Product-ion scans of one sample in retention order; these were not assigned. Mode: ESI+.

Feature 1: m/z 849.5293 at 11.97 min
• 483.174(3)
• 498.204(18)
• 509.229(5)
• 553.221(6)
• 571.232(100)
• 849.525(37)

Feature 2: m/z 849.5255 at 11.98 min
• 91.904(4)
• 483.181(5)
• 498.199(13)
• 509.231(6)
• 553.221(4)
• 571.141(5)
• 571.232(100)
• 849.527(38)

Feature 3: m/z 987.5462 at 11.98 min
• 95.085(6)
• 159.003(5)
• 489.226(12)
• 501.226(9)
• 511.234(100)
• 533.216(26)
• 557.221(25)
• 566.821(6)
• 589.242(22)
• 601.208(21)
• 666.744(7)
• 709.248(72)
• 987.548(29)

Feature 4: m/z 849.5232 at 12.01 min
• 91.903(3)
• 498.200(11)
• 553.222(9)
• 571.232(100)
• 849.528(39)

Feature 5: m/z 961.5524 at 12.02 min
• 79.058(3)
• 91.906(6)
• 262.120(4)
• 338.807(4)
• 424.672(4)
• 525.214(6)
• 547.194(9)
• 555.262(7)
• 566.253(5)
• 579.221(28)
• 597.270(100)
• 598.280(16)
• 623.210(22)
• 651.213(18)
• 653.259(9)
• 682.226(10)
• 685.287(30)
• 687.090(5)
• 753.950(4)
• 961.560(5)

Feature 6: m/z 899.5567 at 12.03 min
• 81.070(3)
• 87.957(3)
• 91.906(4)
• 95.086(4)
• 109.101(5)
• 128.072(3)
• 208.154(3)
• 321.168(6)
• 459.220(4)
• 485.237(16)
• 503.244(13)
• 513.224(4)
• 515.245(15)
• 531.240(51)
• 541.226(4)
• 559.237(23)
• 563.267(34)
• 591.262(100)
• 623.286(19)
• 867.539(5)

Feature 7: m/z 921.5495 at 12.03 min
• 537.226(100)
• 613.244(11)
• 645.269(21)
• 921.550(22)

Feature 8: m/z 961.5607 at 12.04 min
• 81.070(4)
• 82.036(3)
• 90.875(4)
• 162.089(3)
• 266.033(4)
• 539.234(5)
• 552.415(4)
• 555.259(6)
• 566.251(5)
• 579.222(13)
• 597.271(100)
• 598.276(19)
• 623.211(12)
• 651.207(8)
• 682.224(7)
• 685.291(29)

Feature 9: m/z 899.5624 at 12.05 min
• 95.085(5)
• 145.174(3)
• 196.851(3)
• 321.168(6)
• 351.294(4)
• 459.218(4)
• 484.224(4)
• 485.236(18)
• 503.242(13)
• 515.247(18)
• 531.239(55)
• 541.225(4)
• 559.234(24)
• 563.267(38)
• 590.250(4)
• 591.260(100)
• 622.279(5)
• 623.285(16)
• 867.541(8)

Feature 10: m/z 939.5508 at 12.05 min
• 254.758(5)
• 259.737(5)
• 469.188(6)
• 475.339(5)
• 513.178(11)
• 514.178(9)
• 525.216(17)
• 526.218(29)
• 543.225(6)
• 555.180(11)
• 556.191(19)
• 567.239(9)
• 601.231(61)
• 602.233(100)
• 629.229(36)
• 661.259(36)
• 880.527(12)
• 939.553(24)

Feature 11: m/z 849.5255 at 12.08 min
• 498.205(17)
• 509.230(4)
• 553.221(9)
• 571.232(100)
• 849.517(34)

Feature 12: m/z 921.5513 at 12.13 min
• 91.906(6)
• 191.961(3)
• 537.226(100)
• 567.238(4)
• 613.241(10)
• 626.950(3)
• 645.269(25)
• 921.548(20)

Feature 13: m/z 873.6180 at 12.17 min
• 91.905(8)
• 140.834(4)
• 182.865(4)
• 249.837(5)
• 492.250(5)
• 495.314(5)
• 507.276(8)
• 521.295(6)
• 537.290(9)
• 563.304(13)
• 565.283(8)
• 594.325(27)
• 595.329(100)
• 873.615(74)

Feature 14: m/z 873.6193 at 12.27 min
• 91.905(7)
• 152.832(3)
• 210.869(4)
• 247.157(4)
• 354.063(3)
• 507.279(5)
• 521.293(6)
• 537.291(6)
• 563.300(14)
• 565.280(6)
• 594.321(40)
• 595.233(6)
• 595.329(100)
• 873.622(87)

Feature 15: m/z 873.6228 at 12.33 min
• 78.103(5)
• 91.901(6)
• 91.906(11)
• 121.102(5)
• 137.837(5)
• 156.891(6)
• 244.992(6)
• 563.302(11)
• 567.336(6)
• 594.323(26)
• 595.328(100)
• 873.620(91)

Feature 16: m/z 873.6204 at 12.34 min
• 91.902(13)
• 91.907(7)
• 135.158(5)
• 310.308(6)
• 418.498(6)
• 507.276(7)
• 508.289(7)
• 522.298(8)
• 537.287(12)
• 563.303(18)
• 594.321(35)
• 595.329(100)
• 873.623(77)

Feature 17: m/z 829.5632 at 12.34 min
• 91.901(1)
• 91.906(1)
• 171.196(1)
• 433.194(2)
• 433.243(3)
• 434.246(2)
• 435.255(8)
• 447.216(5)
• 461.233(10)
• 462.238(6)
• 473.229(2)
• 489.263(2)
• 507.275(3)
• 517.259(8)
• 534.260(4)
• 535.271(16)
• 551.264(5)
• 572.007(1)
• 801.565(5)
• 811.553(3)
• 829.561(100)

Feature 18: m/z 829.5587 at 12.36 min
• 91.905(3)
• 305.947(1)
• 433.239(3)
• 435.256(7)
• 447.217(7)
• 461.233(11)
• 462.235(5)
• 473.235(2)
• 507.275(2)
• 517.260(7)
• 534.265(4)
• 535.272(14)
• 551.266(6)
• 801.570(5)
• 811.549(1)
• 829.562(100)

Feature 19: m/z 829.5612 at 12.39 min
• 91.903(3)
• 187.817(2)
• 245.846(2)
• 434.240(2)
• 435.254(7)
• 447.219(5)
• 461.234(14)
• 462.239(5)
• 507.278(2)
• 517.259(7)
• 534.265(3)
• 535.273(17)
• 551.269(5)
• 695.088(2)
• 801.569(3)
• 829.562(100)

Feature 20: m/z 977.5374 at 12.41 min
• 91.904(9)
• 391.841(5)
• 497.191(7)
• 498.204(6)
• 511.247(8)
• 520.184(9)
• 537.226(100)
• 555.234(22)
• 559.209(17)
• 575.203(22)
• 581.216(22)
• 587.266(19)
• 593.213(75)
• 613.243(10)
• 631.253(50)
• 635.227(22)
• 690.657(6)
• 832.522(7)
• 871.512(65)
• 901.519(9)
• 909.550(66)

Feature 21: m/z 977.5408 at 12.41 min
• 91.904(7)
• 269.083(5)
• 390.018(5)
• 497.194(7)
• 511.246(9)
• 520.185(10)
• 533.260(5)
• 537.226(100)
• 555.239(30)
• 559.207(13)
• 569.253(7)
• 575.204(29)
• 581.218(31)
• 587.263(16)
• 593.214(85)
• 613.242(9)
• 631.255(45)
• 635.225(19)
• 871.512(63)
• 901.517(16)
• 909.546(53)
• 931.531(8)

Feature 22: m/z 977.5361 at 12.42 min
• 151.138(3)
• 348.154(4)
• 403.329(4)
• 520.185(6)
• 537.227(100)
• 555.236(16)
• 559.213(8)
• 561.221(4)
• 575.202(25)
• 581.214(23)
• 587.264(17)
• 593.214(61)
• 613.247(6)
• 631.254(41)
• 635.224(16)
• 653.227(5)
• 871.512(61)
• 901.513(13)
• 909.548(55)
• 909.725(4)

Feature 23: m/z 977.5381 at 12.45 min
• 91.904(8)
• 498.205(9)
• 511.246(14)
• 513.226(5)
• 520.181(8)
• 531.216(8)
• 533.189(6)
• 537.227(100)
• 555.235(20)
• 559.205(9)
• 575.207(26)
• 581.215(30)
• 587.264(10)
• 593.125(8)
• 593.214(72)
• 613.243(7)
• 631.254(39)
• 635.226(19)
• 871.513(72)
• 901.516(16)
• 909.381(8)
• 909.552(65)

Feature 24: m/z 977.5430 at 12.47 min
• 201.899(5)
• 225.957(4)
• 318.137(5)
• 357.329(5)
• 511.247(9)
• 520.183(9)
• 537.226(100)
• 555.234(24)
• 559.206(13)
• 575.205(21)
• 581.215(27)
• 587.262(12)
• 593.214(77)
• 613.246(11)
• 631.253(43)
• 635.224(19)
• 647.140(6)
• 871.510(78)
• 901.523(10)
• 909.549(57)

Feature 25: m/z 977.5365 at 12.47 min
• 255.844(5)
• 497.195(5)
• 498.205(7)
• 511.244(11)
• 520.183(12)
• 537.226(100)
• 555.236(25)
• 559.208(15)
• 575.200(24)
• 576.209(5)
• 581.215(33)
• 587.258(12)
• 593.214(73)
• 613.247(8)
• 631.254(43)
• 635.224(18)
• 748.760(5)
• 827.931(6)
• 871.510(72)
• 901.523(12)
• 901.873(5)
• 909.551(71)

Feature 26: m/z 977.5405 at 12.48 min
• 329.254(6)
• 498.207(8)
• 511.242(11)
• 520.187(5)
• 531.213(8)
• 537.226(100)
• 555.235(18)
• 559.207(16)
• 570.066(5)
• 575.205(33)
• 576.217(5)
• 581.220(27)
• 587.262(13)
• 593.215(68)
• 603.201(5)
• 613.241(7)
• 631.254(42)
• 635.219(16)
• 707.149(5)
• 871.508(71)
• 901.516(12)
• 909.552(62)

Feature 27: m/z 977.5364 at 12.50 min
• 105.086(4)
• 497.193(5)
• 498.202(7)
• 511.247(8)
• 520.185(12)
• 537.226(100)
• 555.237(24)
• 559.209(11)
• 565.218(5)
• 575.203(28)
• 576.209(4)
• 581.217(35)
• 587.265(14)
• 593.214(71)
• 605.216(5)
• 613.243(7)
• 631.255(54)
• 635.219(18)
• 871.511(63)
• 901.518(12)
• 909.551(59)
• 914.779(5)

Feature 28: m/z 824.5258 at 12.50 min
• 91.901(3)
• 91.906(6)
• 111.993(3)
• 391.754(4)
• 437.234(15)
• 451.251(8)
• 479.245(78)
• 495.242(9)
• 523.234(43)
• 537.251(5)
• 551.266(7)
• 552.273(88)
• 739.069(4)
• 824.524(100)

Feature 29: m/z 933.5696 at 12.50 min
• 91.903(4)
• 99.127(3)
• 223.142(3)
• 471.178(4)
• 521.211(5)
• 531.240(7)
• 549.250(14)
• 561.251(8)
• 577.246(65)
• 595.258(6)
• 605.242(13)
• 637.267(100)
• 654.269(7)
• 655.273(31)
• 746.166(4)
• 824.403(5)
• 915.562(5)

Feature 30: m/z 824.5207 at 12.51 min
• 91.904(7)
• 112.001(3)
• 236.189(3)
• 277.791(3)
• 278.099(3)
• 423.220(4)
• 437.232(11)
• 437.289(4)
• 479.245(63)
• 481.222(7)
• 495.239(7)
• 523.234(37)
• 537.250(7)
• 551.266(7)
• 552.273(66)
• 657.063(5)
• 824.523(100)

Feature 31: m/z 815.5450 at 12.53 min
• 91.904(3)
• 435.219(4)
• 449.197(4)
• 463.212(7)
• 509.256(13)
• 536.242(20)
• 537.250(100)
• 815.547(40)

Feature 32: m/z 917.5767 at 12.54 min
• 90.068(3)
• 91.903(7)
• 537.244(4)
• 551.266(100)
• 552.272(23)
• 574.807(4)
• 579.263(4)
• 585.823(3)
• 607.251(3)
• 624.961(3)
• 638.267(4)
• 639.283(15)
• 827.964(4)
• 914.917(3)
• 917.577(11)

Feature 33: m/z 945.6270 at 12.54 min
• 119.148(4)
• 125.060(4)
• 310.001(5)
• 424.811(4)
• 485.235(12)
• 503.245(16)
• 515.246(8)
• 531.241(47)
• 549.244(7)
• 556.305(6)
• 559.235(22)
• 590.252(6)
• 591.260(100)
• 609.273(32)
• 869.551(8)
• 887.568(16)

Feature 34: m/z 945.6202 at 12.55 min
• 91.903(7)
• 152.983(5)
• 389.439(5)
• 459.217(5)
• 485.232(11)
• 503.239(10)
• 515.246(17)
• 531.238(47)
• 531.315(7)
• 549.252(8)
• 559.232(19)
• 591.261(100)
• 608.265(5)
• 609.269(36)
• 765.617(6)
• 869.559(13)
• 887.558(17)
• 911.956(6)

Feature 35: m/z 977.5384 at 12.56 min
• 91.905(15)
• 118.985(6)
• 146.842(6)
• 341.338(8)
• 497.196(8)
• 511.249(9)
• 516.513(7)
• 520.183(8)
• 537.227(100)
• 555.236(22)
• 559.207(14)
• 575.202(20)
• 581.214(18)
• 587.262(17)
• 593.213(86)
• 613.242(9)
• 631.258(37)
• 635.229(11)
• 871.510(60)
• 901.523(13)
• 909.547(60)

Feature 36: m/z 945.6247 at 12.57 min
• 220.079(6)
• 316.094(8)
• 343.772(6)
• 515.243(14)
• 531.240(43)
• 549.250(8)
• 559.237(30)
• 587.182(6)
• 591.260(100)
• 608.263(8)
• 609.271(36)
• 869.554(11)
• 882.556(8)
• 887.567(8)

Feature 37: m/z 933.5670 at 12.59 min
• 91.904(17)
• 97.984(6)
• 205.861(6)
• 314.890(6)
• 388.032(7)
• 497.259(9)
• 531.239(7)
• 541.248(8)
• 563.232(14)
• 569.275(85)
• 570.285(50)
• 577.243(46)
• 595.256(9)
• 605.241(14)
• 623.256(33)
• 625.266(9)
• 637.267(100)
• 655.276(46)
• 656.284(11)
• 846.566(27)

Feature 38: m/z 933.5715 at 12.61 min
• 81.070(6)
• 91.903(5)
• 115.103(5)
• 306.693(4)
• 497.256(10)
• 521.132(4)
• 527.261(9)
• 541.244(12)
• 549.257(6)
• 563.232(10)
• 569.277(100)
• 570.284(54)
• 577.244(8)
• 623.249(18)
• 637.267(34)
• 655.279(17)
• 656.282(10)
• 846.569(27)

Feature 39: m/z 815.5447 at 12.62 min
• 435.218(3)
• 449.195(4)
• 463.213(4)
• 509.256(15)
• 536.241(19)
• 537.250(100)
• 815.546(35)

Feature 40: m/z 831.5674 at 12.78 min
• 437.232(7)
• 438.237(5)
• 479.245(26)
• 480.246(13)
• 481.223(4)
• 495.236(5)
• 510.262(5)
• 523.235(18)
• 524.237(11)
• 534.765(3)
• 552.273(100)
• 553.279(45)
• 831.564(56)

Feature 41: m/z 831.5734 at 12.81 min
• 91.905(3)
• 437.233(6)
• 479.244(28)
• 480.247(16)
• 495.236(3)
• 510.264(8)
• 523.234(16)
• 524.235(11)
• 552.273(100)
• 553.279(49)
• 831.570(49)

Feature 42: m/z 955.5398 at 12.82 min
• 91.901(6)
• 91.906(11)
• 120.943(6)
• 207.871(5)
• 551.266(7)
• 569.252(16)
• 583.236(12)
• 589.223(11)
• 627.221(12)
• 645.216(21)
• 659.235(7)
• 677.259(55)
• 955.536(100)

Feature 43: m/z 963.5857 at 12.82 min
• 525.249(4)
• 539.243(5)
• 551.229(4)
• 565.250(5)
• 566.254(4)
• 593.252(5)
• 597.271(100)
• 598.278(22)
• 625.278(3)
• 627.245(4)
• 653.285(11)
• 685.285(28)
• 876.573(4)
• 963.584(4)

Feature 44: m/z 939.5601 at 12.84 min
• 497.233(14)
• 498.240(4)
• 501.226(40)
• 503.244(5)
• 515.242(14)
• 525.226(12)
• 529.257(5)
• 551.268(4)
• 553.221(3)
• 557.252(32)
• 567.236(6)
• 569.215(5)
• 570.223(5)
• 573.247(100)
• 574.255(11)
• 585.250(6)
• 597.210(4)
• 601.242(8)
• 629.237(60)
• 633.269(4)
• 661.263(47)
• 939.561(60)

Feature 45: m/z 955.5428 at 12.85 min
• 91.906(8)
• 404.904(7)
• 451.758(7)
• 569.253(11)
• 583.241(9)
• 589.229(13)
• 627.232(13)
• 639.393(8)
• 645.215(16)
• 677.253(55)
• 809.769(8)
• 955.543(100)

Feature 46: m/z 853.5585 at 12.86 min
• 95.086(4)
• 501.226(9)
• 531.273(7)
• 557.258(9)
• 574.258(16)
• 575.263(100)
• 853.555(16)

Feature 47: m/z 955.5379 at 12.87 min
• 91.906(11)
• 116.969(6)
• 168.991(6)
• 191.865(5)
• 436.655(6)
• 453.364(6)
• 460.763(6)
• 462.893(7)
• 491.395(6)
• 532.768(6)
• 544.143(7)
• 589.224(9)
• 615.990(6)
• 627.223(11)
• 645.215(22)
• 677.252(47)
• 955.537(100)

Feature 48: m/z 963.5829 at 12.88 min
• 555.264(4)
• 565.248(5)
• 566.255(5)
• 583.251(4)
• 593.242(3)
• 597.271(100)
• 598.277(20)
• 627.252(3)
• 653.275(11)
• 667.281(3)
• 685.286(28)
• 963.578(8)

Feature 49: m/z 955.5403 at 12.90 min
• 89.998(6)
• 91.901(6)
• 91.906(15)
• 164.988(7)
• 165.956(7)
• 333.727(7)
• 375.792(7)
• 453.002(7)
• 490.535(9)
• 639.250(7)
• 645.215(21)
• 677.254(40)
• 688.722(6)
• 719.566(7)
• 923.514(13)
• 955.539(100)

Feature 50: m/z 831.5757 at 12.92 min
• 437.234(6)
• 479.245(23)
• 480.248(13)
• 481.222(3)
• 510.262(5)
• 523.234(15)
• 524.237(7)
• 552.273(100)
• 553.279(43)
• 831.574(50)

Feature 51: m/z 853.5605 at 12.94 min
• 501.225(7)
• 531.272(5)
• 557.252(8)
• 574.256(15)
• 575.263(100)
• 853.559(13)

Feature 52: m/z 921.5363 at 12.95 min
• 483.215(6)
• 493.175(3)
• 519.195(14)
• 537.203(9)
• 549.206(11)
• 552.268(4)
• 553.272(10)
• 554.278(7)
• 555.280(6)
• 557.251(4)
• 565.199(21)
• 575.182(7)
• 575.264(43)
• 583.208(3)
• 593.196(13)
• 597.248(5)
• 625.222(100)
• 639.267(3)
• 643.229(20)
• 853.555(12)

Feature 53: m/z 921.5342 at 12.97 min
• 83.086(4)
• 91.905(5)
• 474.359(4)
• 483.217(4)
• 519.195(12)
• 525.805(3)
• 537.206(8)
• 549.206(13)
• 552.267(4)
• 553.275(4)
• 554.272(10)
• 565.202(16)
• 574.254(5)
• 575.181(6)
• 575.263(36)
• 583.202(5)
• 593.198(19)
• 597.243(4)
• 625.221(100)
• 643.230(21)
• 722.798(4)
• 853.557(11)

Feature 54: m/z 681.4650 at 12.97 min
• 345.238(100)
• 613.479(19)

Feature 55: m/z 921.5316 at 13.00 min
• 91.906(5)
• 101.071(4)
• 483.221(4)
• 501.227(6)
• 519.195(9)
• 537.205(8)
• 549.201(9)
• 553.272(5)
• 554.276(5)
• 565.202(14)
• 574.258(4)
• 575.182(6)
• 575.263(29)
• 593.192(12)
• 625.223(100)
• 625.328(5)
• 642.215(4)
• 643.228(24)
• 853.559(8)
• 903.501(3)

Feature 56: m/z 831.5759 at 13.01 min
• 437.233(7)
• 479.244(26)
• 480.248(12)
• 481.222(3)
• 510.262(6)
• 523.234(16)
• 524.236(8)
• 552.273(100)
• 553.279(43)
• 831.573(46)

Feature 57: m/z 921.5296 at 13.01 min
• 83.086(3)
• 101.071(4)
• 483.220(4)
• 519.193(12)
• 520.159(3)
• 537.204(8)
• 549.204(11)
• 554.276(5)
• 565.200(15)
• 574.254(5)
• 575.182(7)
• 575.263(23)
• 593.196(9)
• 625.222(100)
• 642.215(4)
• 643.231(18)
• 853.555(8)
• 910.397(3)

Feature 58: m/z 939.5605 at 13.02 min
• 91.902(3)
• 497.233(14)
• 498.241(5)
• 501.227(38)
• 503.246(4)
• 515.244(14)
• 525.224(11)
• 529.260(4)
• 553.224(4)
• 557.253(31)
• 567.237(5)
• 569.220(4)
• 570.224(4)
• 573.247(100)
• 574.256(11)
• 585.248(11)
• 597.211(3)
• 601.238(6)
• 629.237(58)
• 633.271(3)
• 661.263(50)
• 939.560(63)

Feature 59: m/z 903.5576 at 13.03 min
• 122.834(3)
• 489.229(4)
• 491.207(4)
• 501.227(10)
• 514.503(3)
• 519.239(15)
• 529.226(4)
• 531.238(10)
• 547.234(65)
• 565.247(8)
• 575.229(17)
• 607.256(100)
• 624.257(7)
• 625.267(47)

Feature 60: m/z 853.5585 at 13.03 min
• 501.224(8)
• 531.269(3)
• 557.250(9)
• 574.254(15)
• 575.263(100)
• 853.562(15)

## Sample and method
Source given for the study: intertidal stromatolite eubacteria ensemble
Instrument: Q Exactive
Preparation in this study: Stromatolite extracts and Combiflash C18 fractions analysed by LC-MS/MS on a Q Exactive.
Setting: intertidal pool
Data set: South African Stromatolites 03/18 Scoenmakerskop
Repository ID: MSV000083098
